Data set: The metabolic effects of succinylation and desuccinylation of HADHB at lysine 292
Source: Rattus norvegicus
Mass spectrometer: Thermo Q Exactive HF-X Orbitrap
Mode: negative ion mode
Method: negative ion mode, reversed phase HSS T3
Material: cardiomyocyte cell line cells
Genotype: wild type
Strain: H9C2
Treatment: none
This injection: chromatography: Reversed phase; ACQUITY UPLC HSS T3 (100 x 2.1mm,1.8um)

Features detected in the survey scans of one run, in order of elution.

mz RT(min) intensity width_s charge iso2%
210.0772 7.94 2.2e6 4 - -
196.0619 7.94 2.1e6 3 - -
320.2705 7.94 2.1e6 5 - -
134.0348 7.94 2.1e6 5 - -
183.0664 7.94 2.0e6 4 - -
144.0560 7.94 2.0e6 4 - -
337.2750 7.94 2.0e6 8 - -
211.0728 7.94 1.9e6 5 - -
252.1003 7.94 1.9e6 4 - -
239.1048 7.94 1.9e6 3 - -
173.0827 7.94 1.7e6 6 - -
169.0512 7.94 1.7e6 6 - -
174.0779 7.94 1.7e6 4 - -
200.0934 7.94 1.6e6 5 - -
155.0353 7.94 1.6e6 6 - -
611.5250 7.94 1.4e6 5 - -
105.0447 7.94 1.3e6 6 - -
199.0726 7.94 1.2e6 5 - -
136.0504 7.94 1.2e6 7 - -
175.0612 7.94 1.2e6 5 - -
143.0350 7.94 1.2e6 5 - -
89.0134 7.94 1.1e6 4 - -
148.0619 7.94 1.1e6 4 - -
149.0460 7.94 1.0e6 5 - -
392.2456 7.94 9.8e5 11 - -
182.0463 7.94 9.7e5 4 - -
173.0460 7.94 9.5e5 5 - -
492.2997 7.94 9.2e5 10 - -
574.4446 7.94 8.4e5 11 - -
187.0619 7.94 8.4e5 5 - -
147.0300 7.94 8.2e5 13 - -
375.2579 7.94 7.2e5 8 - -
204.0879 7.94 6.9e5 5 - -
653.3006 7.94 5.2e5 5 - -
122.0348 7.95 1.7e6 5 - -
570.5192 7.95 1.2e6 3 - -
148.0507 7.95 1.1e6 8 - -
94.0036 7.95 9.8e5 8 - -
354.3009 7.95 9.5e5 5 - -
393.2556 7.95 8.8e5 7 - -
254.1691 7.95 8.6e5 5 - -
349.2524 7.96 3.5e6 4 - -
373.2955 7.96 1.5e6 5 - -
351.2492 7.96 1.2e6 5 - -
355.2836 7.97 4.0e6 4 1 33
413.2823 7.97 2.8e6 5 1 -
373.0436 7.97 2.3e6 22 - -
410.2024 7.97 1.6e6 7 - -
795.1617 7.97 1.2e6 8 1 -
572.4824 7.97 1.2e6 14 - -
794.4984 7.97 8.7e5 21 - -
319.2643 7.99 4.0e6 4 - -
297.0470 7.99 2.2e6 8 - -
301.0149 7.99 1.0e6 10 - -
721.1283 7.99 9.9e5 6 - -
283.1109 7.99 8.6e5 13 - -
282.4888 7.99 8.2e5 4 - -
723.1282 7.99 7.7e5 5 - -
371.0646 7.99 7.1e5 11 - -
300.0261 7.99 6.9e5 5 - -
317.2254 8.00 4.1e6 5 1 26
341.2700 8.00 1.7e6 5 - -
793.1671 8.00 1.0e6 10 1 -
280.0167 8.00 8.4e5 3 - -
447.0618 8.00 7.7e5 22 - -
475.3654 8.01 9.2e5 16 - -
225.0072 8.01 5.6e5 7 - -
327.2537 8.02 3.6e6 5 1 -
351.1846 8.02 2.1e6 6 - -
115.0389 8.02 7.3e5 6 - -
558.4611 8.02 5.8e5 8 - -
791.4792 8.02 5.4e5 16 - -
313.2734 8.02 4.9e5 5 - -
90.0085 8.04 5.7e6 4 - -
119.0338 8.04 5.3e6 3 - -
128.0345 8.04 5.3e6 4 - -
84.0082 8.04 4.1e6 3 - -
92.0242 8.04 3.9e6 5 - -
89.0234 8.04 3.2e6 7 - -
108.0193 8.04 2.7e6 4 - -
91.0292 8.04 2.0e6 4 - -
107.0241 8.04 2.0e6 4 - -
386.2716 8.04 1.6e6 5 - -
93.0082 8.04 1.4e6 11 - -
121.0281 8.04 1.3e6 4 - -
112.0505 8.04 1.1e6 17 - -
179.0560 8.04 7.9e5 7 - -
817.5019 8.04 7.8e5 29 - -
118.0499 8.04 6.6e5 4 - -
95.0240 8.04 6.4e5 5 - -
129.0545 8.04 5.5e5 11 - -
110.0351 8.04 5.3e5 6 - -
130.0400 8.05 6.0e6 5 - -
172.0618 8.05 5.0e6 5 - -
133.0507 8.05 4.3e6 4 - -
120.0558 8.05 3.1e6 6 - -
116.0241 8.05 2.4e6 4 - -
134.0348 8.05 2.4e6 6 - -
205.0727 8.05 1.9e6 5 - -
109.0396 8.05 1.8e6 6 - -
184.0623 8.05 1.7e6 5 - -
135.0297 8.05 1.4e6 4 - -
161.0454 8.05 7.8e5 5 - -
120.0191 8.05 7.3e5 14 - -
160.0619 8.05 6.7e5 5 - -
156.0556 8.05 6.5e5 7 - -
843.5126 8.05 6.2e5 13 - -
146.0713 8.05 6.1e5 9 - -
339.2894 8.05 5.6e5 7 - -
157.0511 8.06 6.6e6 5 1 -
118.0397 8.06 4.6e6 5 - -
774.5352 8.06 4.2e6 17 - -
186.0772 8.06 3.8e6 6 - -
171.0666 8.06 3.7e6 6 - -
213.0887 8.06 3.5e6 5 - -
225.0886 8.06 2.3e6 6 - -
198.0782 8.06 2.2e6 5 - -
188.0935 8.06 1.2e6 5 - -
173.0460 8.06 1.1e6 6 - -
223.0731 8.06 7.9e5 5 - -
187.0616 8.06 7.2e5 4 - -
142.0402 8.06 7.0e5 5 - -
182.0462 8.06 6.8e5 7 - -
187.0730 8.06 6.5e5 6 - -
214.0727 8.06 6.2e5 5 - -
227.1042 8.06 5.4e5 5 - -
795.5204 8.08 1.7e6 6 - -
420.2235 8.08 1.2e6 18 - -
544.4489 8.08 7.9e5 8 - -
762.5146 8.08 6.4e5 6 1 -
436.2015 8.08 5.7e5 8 - -
383.3149 8.08 5.2e5 3 - -
417.3214 8.09 3.3e6 5 1 -
613.5437 8.09 1.4e6 4 - -
639.5560 8.09 6.9e5 5 - -
778.5759 8.09 6.4e5 19 - -
353.2686 8.09 5.0e5 4 - -
307.2646 8.11 5.2e6 5 1 -
119.0337 8.11 4.3e6 3 - -
90.0085 8.11 3.7e6 5 - -
776.5639 8.11 1.8e6 5 - -
464.3132 8.11 1.5e6 17 - -
701.5276 8.13 5.4e5 13 - -
649.3838 8.14 5.1e5 6 - -
157.0511 8.15 4.2e6 5 - -
133.0507 8.15 2.9e6 4 - -
118.0400 8.15 2.9e6 5 - -
172.0617 8.16 4.0e6 5 - -
198.0780 8.16 1.9e6 3 - -
760.5306 8.18 8.9e5 16 1 -
767.5498 8.18 8.7e5 21 - -
148.9513 8.18 7.8e5 5 - -
400.2508 8.18 5.7e5 6 - -
885.5503 8.18 5.1e5 14 - -
511.4740 8.19 3.2e6 5 1 -
790.5367 8.19 1.2e6 24 - -
421.3682 8.19 1.0e6 5 1 -
600.5151 8.19 1.0e6 10 1 44
685.5014 8.19 8.6e5 5 1 -
798.5301 8.19 5.6e5 13 - -
774.5451 8.20 4.4e6 27 - -
356.2634 8.20 4.2e6 7 1 5
771.5228 8.20 2.2e6 18 - -
700.5291 8.20 1.4e6 19 - -
255.2648 8.20 9.6e5 8 - -
883.5316 8.20 9.4e5 13 1 -
510.2912 8.20 7.1e5 31 - -
770.5001 8.20 6.4e5 14 - -
734.5132 8.20 5.4e5 21 - -
818.5066 8.20 5.0e5 15 - -
776.5535 8.21 2.0e6 22 - -
793.5002 8.21 1.8e6 33 - -
378.2249 8.21 9.1e5 7 1 41
743.4825 8.21 7.7e5 5 - -
764.5193 8.21 7.7e5 23 - -
762.5146 8.21 6.3e5 9 - -
323.2580 8.23 4.5e6 4 1 -
721.5030 8.23 1.5e6 21 - -
764.5125 8.23 7.5e5 5 - -
768.5521 8.23 6.3e5 17 - -
799.5483 8.23 5.1e5 14 - -
613.5431 8.24 1.5e6 3 1 -
281.2335 8.25 1.0e6 9 - -
351.2885 8.27 5.0e6 4 1 -
639.5571 8.27 3.2e6 5 1 -
119.0337 8.27 2.8e6 3 - -
307.2994 8.27 2.3e6 5 1 -
725.5251 8.27 7.6e5 22 - -
387.2672 8.27 5.8e5 3 - -
720.4949 8.28 2.8e6 22 - -
627.5579 8.28 2.7e6 5 1 -
339.2894 8.28 5.8e5 6 - -
372.2754 8.29 4.3e6 10 1 -
419.3283 8.29 6.0e5 6 - -
409.2759 8.29 5.8e5 22 - -
551.5067 8.29 5.6e5 5 - -
416.2845 8.29 5.3e5 8 - -
674.5078 8.29 5.2e5 18 - -
333.2807 8.32 5.5e6 4 1 -
795.5102 8.32 1.6e6 8 - -
